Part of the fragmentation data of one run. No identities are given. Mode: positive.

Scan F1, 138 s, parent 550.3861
<peaks>
[119.084,173]
[120.088,41]
[133.066,32]
[135.077,34]
[175.062,31]
[184.072,307]
[235.148,25]
[237.159,65]
[263.126,25]
[264.135,17]
[279.125,44]
[309.134,51]
[398.196,37]
[399.205,28]
[412.185,28]
[413.200,21]
[490.276,25]
[491.297,62]
[532.284,27]
[532.386,37]
[533.287,613]
[550.383,999]
</peaks>

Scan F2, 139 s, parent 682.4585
<peaks>
[104.105,42]
[184.065,32]
[203.007,43]
[447.228,40]
[502.780,29]
[503.233,43]
[503.276,29]
[506.295,65]
[506.358,29]
[543.345,122]
[546.351,104]
[552.585,30]
[554.336,999]
[562.314,125]
[562.346,38]
[620.254,52]
[622.266,64]
[622.339,912]
[623.372,24]
[661.234,33]
[665.512,33]
[682.457,445]
</peaks>

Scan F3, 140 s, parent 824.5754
<peaks>
[104.109,15]
[262.091,18]
[465.238,159]
[487.280,156]
[524.364,15]
[546.357,571]
[546.395,13]
[546.424,18]
[568.334,68]
[824.575,999]
</peaks>

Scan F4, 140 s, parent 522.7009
<peaks>
[86.099,75]
[104.110,156]
[124.999,144]
[132.145,31]
[184.072,999]
[223.154,61]
[258.114,65]
[339.296,175]
[347.287,25]
[469.410,176]
[501.289,121]
[504.338,528]
[504.390,137]
[505.410,30]
[506.335,61]
[506.368,122]
</peaks>

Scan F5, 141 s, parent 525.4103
<peaks>
[86.097,40]
[104.108,234]
[105.111,71]
[125.000,68]
[166.062,22]
[184.073,999]
[185.076,332]
[258.110,30]
[341.306,22]
[342.309,83]
[448.290,36]
[507.366,784]
[523.703,72]
</peaks>

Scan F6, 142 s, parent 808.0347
<peaks>
[487.282,222]
[546.353,999]
[808.035,303]
</peaks>

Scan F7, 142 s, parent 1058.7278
<peaks>
[104.107,7]
[487.285,6]
[506.372,7]
[524.372,89]
[525.376,9]
[546.351,52]
[797.048,10]
[966.592,7]
[1047.734,295]
[1048.719,19]
[1048.779,8]
[1055.396,8]
[1058.720,999]
</peaks>

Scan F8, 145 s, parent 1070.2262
<peaks>
[487.279,231]
[488.284,53]
[546.352,999]
[547.358,348]
[1070.220,713]
</peaks>

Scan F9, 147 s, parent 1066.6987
<peaks>
[104.106,24]
[487.288,56]
[504.306,50]
[524.363,83]
[546.353,999]
[547.339,61]
[547.364,113]
[548.376,80]
[563.344,40]
[804.994,40]
[805.048,24]
[903.410,50]
[1006.674,64]
[1006.701,22]
[1036.591,27]
[1043.626,36]
</peaks>

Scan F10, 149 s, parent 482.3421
<peaks>
[235.148,23]
[310.310,81]
[331.147,23]
[341.306,999]
[421.273,82]
[464.314,402]
</peaks>

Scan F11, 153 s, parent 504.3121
<peaks>
[195.001,59]
[341.305,342]
[387.287,83]
[391.288,83]
[403.233,147]
[443.244,276]
[443.265,177]
[461.260,999]
[461.296,101]
[469.365,159]
[476.782,46]
[486.393,46]
[487.267,69]
</peaks>

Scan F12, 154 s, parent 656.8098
<peaks>
[525.180,24]
[526.177,33]
[527.188,74]
[581.247,128]
[582.252,80]
[583.251,321]
[637.308,382]
[638.304,23]
[639.311,999]
[640.315,52]
[654.338,65]
[656.808,157]
</peaks>

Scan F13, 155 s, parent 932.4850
<peaks>
[581.241,118]
[637.308,999]
[654.332,480]
[932.488,104]
</peaks>

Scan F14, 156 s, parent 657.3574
<peaks>
[526.177,21]
[527.185,24]
[528.188,52]
[581.238,59]
[582.244,49]
[583.252,110]
[584.252,283]
[637.305,153]
[638.309,115]
[639.317,68]
[640.316,999]
[654.329,24]
[655.333,20]
</peaks>

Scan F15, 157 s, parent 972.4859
<peaks>
[525.177,29]
[581.244,174]
[637.306,999]
[638.310,58]
[654.333,315]
[972.484,231]
</peaks>

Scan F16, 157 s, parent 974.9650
<peaks>
[525.183,21]
[581.244,156]
[582.248,20]
[637.306,999]
[638.308,121]
[639.314,60]
[640.310,30]
[654.333,200]
[655.338,29]
[656.349,23]
[659.288,741]
[660.289,33]
[966.443,41]
[974.959,723]
</peaks>

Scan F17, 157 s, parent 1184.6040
<peaks>
[119.085,25]
[397.201,50]
[411.179,25]
[531.274,999]
[548.297,132]
[637.304,65]
[654.337,22]
[1184.601,486]
</peaks>

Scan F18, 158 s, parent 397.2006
<peaks>
[107.086,14]
[111.043,23]
[119.085,447]
[133.064,41]
[135.078,53]
[145.103,17]
[199.108,28]
[207.097,14]
[209.085,11]
[245.143,12]
[263.129,138]
[279.240,23]
[296.198,17]
[315.230,14]
[333.290,29]
[337.107,15]
[337.263,15]
[361.345,23]
[365.296,30]
[379.324,77]
[379.378,19]
[397.203,999]
</peaks>

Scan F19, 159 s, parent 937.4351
<peaks>
[301.140,355]
[659.287,948]
[937.440,999]
</peaks>

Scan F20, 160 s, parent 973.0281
<peaks>
[525.180,24]
[581.243,163]
[582.245,76]
[637.305,999]
[638.309,519]
[654.332,294]
[655.335,158]
</peaks>

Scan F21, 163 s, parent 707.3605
<peaks>
[71.061,142]
[176.118,19]
[317.104,50]
[317.125,92]
[413.257,38]
[429.229,150]
[429.247,194]
[553.269,11]
[637.318,12]
[645.235,12]
[647.142,24]
[647.268,48]
[647.404,48]
[654.099,12]
[654.332,24]
[690.412,50]
[707.355,999]
</peaks>

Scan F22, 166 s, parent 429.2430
<peaks>
[59.060,10]
[59.066,72]
[255.222,31]
[295.197,67]
[309.215,361]
[317.865,12]
[369.214,13]
[369.244,151]
[380.316,26]
[429.242,999]
</peaks>

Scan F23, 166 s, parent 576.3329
<peaks>
[119.085,201]
[133.066,40]
[235.146,25]
[263.130,82]
[279.159,26]
[281.163,24]
[397.201,89]
[404.359,22]
[411.175,51]
[411.195,23]
[531.276,999]
[558.453,84]
[558.480,22]
[559.453,24]
[576.333,856]
</peaks>

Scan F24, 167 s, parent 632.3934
<peaks>
[101.104,67]
[102.128,999]
[119.087,97]
[213.109,258]
[242.283,241]
[301.148,307]
[357.064,84]
[425.335,91]
[469.348,543]
[491.390,98]
[533.291,170]
[597.489,108]
[615.450,55]
</peaks>

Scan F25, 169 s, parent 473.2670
<peaks>
[59.063,162]
[413.269,147]
[424.129,30]
[456.366,42]
[473.265,999]
</peaks>

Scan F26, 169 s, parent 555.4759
<peaks>
[59.064,127]
[207.036,75]
[208.034,75]
[223.063,161]
[224.071,133]
[266.998,93]
[268.003,160]
[281.044,93]
[281.060,38]
[282.042,55]
[298.092,34]
[327.196,47]
[355.065,328]
[356.069,344]
[356.103,37]
[371.095,225]
[372.103,627]
[379.299,51]
[451.261,28]
[539.246,46]
[553.520,62]
[555.473,999]
</peaks>

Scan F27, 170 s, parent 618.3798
<peaks>
[88.076,9]
[88.113,234]
[119.104,11]
[213.123,11]
[219.172,22]
[337.234,45]
[338.235,43]
[339.245,30]
[339.271,14]
[340.243,18]
[340.264,52]
[531.266,17]
[531.278,43]
[616.516,24]
[618.381,999]
</peaks>

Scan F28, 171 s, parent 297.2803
<peaks>
[97.101,24]
[121.029,39]
[122.031,31]
[149.023,999]
[150.026,919]
[205.085,112]
[206.091,282]
[279.235,60]
[279.264,21]
[280.163,399]
[297.277,173]
</peaks>

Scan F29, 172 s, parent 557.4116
<peaks>
[159.080,114]
[223.064,151]
[224.066,155]
[225.061,174]
[226.060,114]
[266.999,102]
[268.000,129]
[269.999,112]
[282.054,127]
[283.048,173]
[284.051,126]
[355.072,108]
[356.068,333]
[357.066,420]
[358.067,613]
[371.098,137]
[372.102,483]
[373.101,535]
[374.100,999]
[484.199,113]
[540.154,225]
[540.260,953]
</peaks>

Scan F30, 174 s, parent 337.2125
<peaks>
[59.062,999]
[95.081,22]
[245.218,21]
[279.088,46]
[305.264,64]
[319.297,49]
[337.210,656]
</peaks>

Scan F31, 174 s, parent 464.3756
<peaks>
[74.098,399]
[88.117,44]
[172.115,74]
[184.075,82]
[207.028,234]
[223.067,390]
[324.995,67]
[341.017,86]
[341.039,52]
[429.081,184]
[429.090,116]
[429.326,77]
[447.081,59]
[447.100,89]
[447.124,40]
[447.353,89]
[464.378,999]
</peaks>

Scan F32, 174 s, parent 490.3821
<peaks>
[83.084,43]
[100.110,660]
[285.244,461]
[383.118,511]
[430.254,197]
[447.274,100]
[447.296,50]
[455.183,355]
[455.335,999]
</peaks>

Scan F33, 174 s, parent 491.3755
<peaks>
[59.061,15]
[71.089,11]
[89.059,36]
[101.070,13]
[101.110,68]
[117.089,14]
[133.088,73]
[149.023,31]
[173.128,50]
[177.113,25]
[362.193,48]
[456.322,54]
[473.374,27]
[476.321,55]
[482.857,371]
[491.374,999]
</peaks>

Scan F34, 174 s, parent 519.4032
<peaks>
[87.056,12]
[129.101,38]
[147.070,30]
[159.065,44]
[221.083,31]
[239.157,123]
[248.991,33]
[248.998,20]
[265.017,20]
[281.053,129]
[303.230,22]
[326.973,30]
[381.300,32]
[382.297,49]
[382.311,24]
[415.036,42]
[475.360,18]
[501.449,28]
[503.105,56]
[503.119,28]
[503.131,70]
[519.398,999]
</peaks>

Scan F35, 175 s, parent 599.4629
<peaks>
[59.062,51]
[60.065,5]
[133.060,11]
[159.082,12]
[160.078,9]
[209.082,10]
[319.207,17]
[321.239,17]
[413.275,10]
[457.152,8]
[531.269,33]
[531.301,11]
[539.237,16]
[539.326,5]
[546.487,27]
[546.512,16]
[581.463,28]
[581.505,17]
[582.404,17]
[582.452,6]
[599.469,999]
</peaks>

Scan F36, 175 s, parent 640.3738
<peaks>
[102.130,227]
[279.231,50]
[483.209,66]
[539.255,87]
[596.338,74]
[623.520,85]
[640.380,999]
</peaks>

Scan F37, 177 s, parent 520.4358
<peaks>
[67.054,43]
[145.096,51]
[147.061,90]
[148.062,77]
[184.076,86]
[184.082,43]
[223.169,234]
[279.237,217]
[281.048,165]
[281.065,53]
[282.044,200]
[282.057,53]
[355.260,60]
[467.388,182]
[485.395,186]
[503.289,118]
[503.318,35]
[503.343,71]
[503.408,999]
[503.434,184]
[504.105,46]
[520.429,913]
</peaks>

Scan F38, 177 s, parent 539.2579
<peaks>
[159.078,168]
[175.017,114]
[223.058,41]
[231.084,37]
[269.005,35]
[355.068,68]
[356.050,46]
[356.086,51]
[357.073,225]
[371.097,64]
[373.100,300]
[462.298,52]
[468.375,52]
[479.243,40]
[483.186,102]
[483.203,53]
[486.409,120]
[504.424,53]
[521.393,41]
[522.412,174]
[522.441,158]
[539.260,999]
</peaks>

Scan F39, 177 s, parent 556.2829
<peaks>
[207.030,82]
[209.028,59]
[223.063,196]
[224.063,66]
[225.060,139]
[266.997,127]
[268.000,51]
[268.997,141]
[281.050,120]
[282.052,48]
[283.048,158]
[297.083,39]
[355.068,236]
[356.070,186]
[357.068,689]
[371.102,341]
[372.101,259]
[373.099,999]
[447.119,37]
[521.139,94]
[539.148,151]
[539.258,127]
</peaks>

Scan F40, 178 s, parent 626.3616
<peaks>
[88.079,11]
[88.112,144]
[89.071,6]
[372.101,23]
[609.490,43]
[626.356,999]
</peaks>

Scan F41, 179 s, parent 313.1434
<peaks>
[57.074,25]
[65.042,59]
[91.054,633]
[95.086,24]
[121.028,71]
[149.021,999]
[165.123,21]
[181.082,33]
[205.082,421]
[212.128,47]
[239.065,25]
[263.229,53]
[281.244,61]
[281.260,27]
[295.191,28]
[313.144,566]
</peaks>

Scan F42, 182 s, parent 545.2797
<peaks>
[183.040,118]
[229.001,218]
[379.098,46]
[379.116,65]
[435.169,999]
[545.278,572]
</peaks>

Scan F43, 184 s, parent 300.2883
<peaks>
[69.072,42]
[85.101,57]
[88.118,41]
[89.064,42]
[121.102,44]
[130.937,53]
[135.118,64]
[139.106,51]
[143.111,41]
[149.135,49]
[153.129,57]
[163.152,100]
[177.170,108]
[209.197,75]
[247.240,291]
[265.174,38]
[265.256,519]
[282.250,58]
[283.180,131]
[283.231,39]
[283.264,999]
[300.287,174]
</peaks>

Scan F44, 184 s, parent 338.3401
<peaks>
[59.064,996]
[60.064,102]
[60.080,79]
[60.086,119]
[101.062,29]
[109.106,23]
[149.034,53]
[256.267,263]
[321.205,130]
[321.326,104]
[338.344,999]
</peaks>

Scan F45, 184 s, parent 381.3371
<peaks>
[102.129,999]
[103.086,69]
[103.132,603]
[127.106,317]
[149.018,43]
[172.941,208]
[349.310,66]
[363.324,772]
</peaks>

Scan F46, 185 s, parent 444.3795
<peaks>
[59.061,207]
[109.092,8]
[121.062,17]
[302.152,27]
[309.203,54]
[310.210,219]
[363.345,15]
[367.324,66]
[373.280,15]
[377.343,58]
[381.332,15]
[381.364,30]
[395.326,213]
[409.360,374]
[427.328,79]
[427.360,55]
[427.385,189]
[444.381,999]
</peaks>

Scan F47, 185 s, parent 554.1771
<peaks>
[207.034,65]
[223.064,188]
[266.999,158]
[281.051,199]
[297.083,35]
[341.012,36]
[355.072,645]
[371.102,999]
[429.089,20]
[519.139,63]
[537.154,142]
[554.175,192]
</peaks>

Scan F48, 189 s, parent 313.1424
<peaks>
[55.055,25]
[83.089,37]
[91.055,793]
[109.062,35]
[110.063,28]
[123.118,30]
[138.063,31]
[149.023,999]
[205.086,307]
[221.227,80]
[222.120,80]
[239.065,31]
[249.218,74]
[281.247,146]
[295.284,35]
[295.312,23]
[296.187,46]
[313.146,547]
</peaks>

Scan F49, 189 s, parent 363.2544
<peaks>
[57.073,38]
[71.089,30]
[110.105,27]
[149.021,59]
[253.253,45]
[254.256,177]
[272.268,50]
[327.286,32]
[328.293,999]
[345.296,25]
[346.305,628]
</peaks>

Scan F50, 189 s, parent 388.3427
<peaks>
[83.050,22]
[101.060,55]
[111.042,105]
[121.066,51]
[129.053,380]
[147.061,122]
[241.177,108]
[259.135,118]
[259.189,284]
[311.300,24]
[353.321,36]
[371.227,70]
[371.246,50]
[371.317,999]
</peaks>

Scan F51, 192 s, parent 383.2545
<peaks>
[301.144,31]
[323.226,999]
[341.242,37]
[383.254,565]
</peaks>

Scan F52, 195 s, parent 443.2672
<peaks>
[309.209,134]
[323.226,999]
[324.226,25]
[341.236,23]
[383.246,241]
[426.324,27]
[443.272,145]
</peaks>

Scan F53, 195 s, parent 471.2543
<peaks>
[59.062,14]
[113.058,6]
[209.073,11]
[329.237,10]
[329.259,13]
[413.269,118]
[418.372,6]
[418.389,15]
[436.388,49]
[454.384,12]
[454.404,8]
[471.255,999]
</peaks>

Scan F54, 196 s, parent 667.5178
<peaks>
[301.136,48]
[309.213,134]
[323.228,706]
[341.230,21]
[370.356,22]
[383.249,183]
[607.397,51]
[607.502,976]
[625.491,26]
[667.521,999]
</peaks>

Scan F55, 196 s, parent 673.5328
<peaks>
[329.241,819]
[367.273,112]
[367.295,77]
[389.265,29]
[484.395,38]
[613.419,21]
[613.486,63]
[613.514,122]
[631.519,25]
[637.427,19]
[638.475,19]
[673.531,999]
</peaks>

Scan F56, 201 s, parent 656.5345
<peaks>
[583.278,51]
[638.326,24]
[639.323,999]
[656.537,123]
</peaks>

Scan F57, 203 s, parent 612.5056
<peaks>
[89.058,19]
[223.059,18]
[279.232,63]
[297.244,52]
[315.258,71]
[334.331,15]
[419.393,25]
[435.347,25]
[439.988,17]
[457.021,51]
[487.058,88]
[511.140,36]
[517.471,18]
[549.464,19]
[559.477,80]
[571.288,38]
[577.459,58]
[577.491,156]
[595.481,297]
[595.504,111]
[595.527,29]
[612.501,999]
</peaks>

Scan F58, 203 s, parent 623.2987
<peaks>
[59.062,71]
[59.071,14]
[327.083,26]
[328.071,13]
[561.342,33]
[563.198,42]
[563.219,113]
[588.513,17]
[623.306,999]
</peaks>

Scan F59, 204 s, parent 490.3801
<peaks>
[83.083,27]
[100.112,143]
[143.064,44]
[217.105,30]
[313.275,372]
[391.286,27]
[430.083,29]
[432.374,86]
[455.336,999]
[473.365,30]
</peaks>

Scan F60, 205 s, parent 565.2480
<peaks>
[215.146,25]
[223.050,29]
[239.055,9]
[243.174,53]
[271.205,28]
[279.117,61]
[335.174,60]
[355.070,21]
[453.107,18]
[453.126,24]
[509.189,297]
[548.145,26]
[565.255,999]
</peaks>

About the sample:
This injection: run type: pooled QC; method: positive mode QTOF
Study: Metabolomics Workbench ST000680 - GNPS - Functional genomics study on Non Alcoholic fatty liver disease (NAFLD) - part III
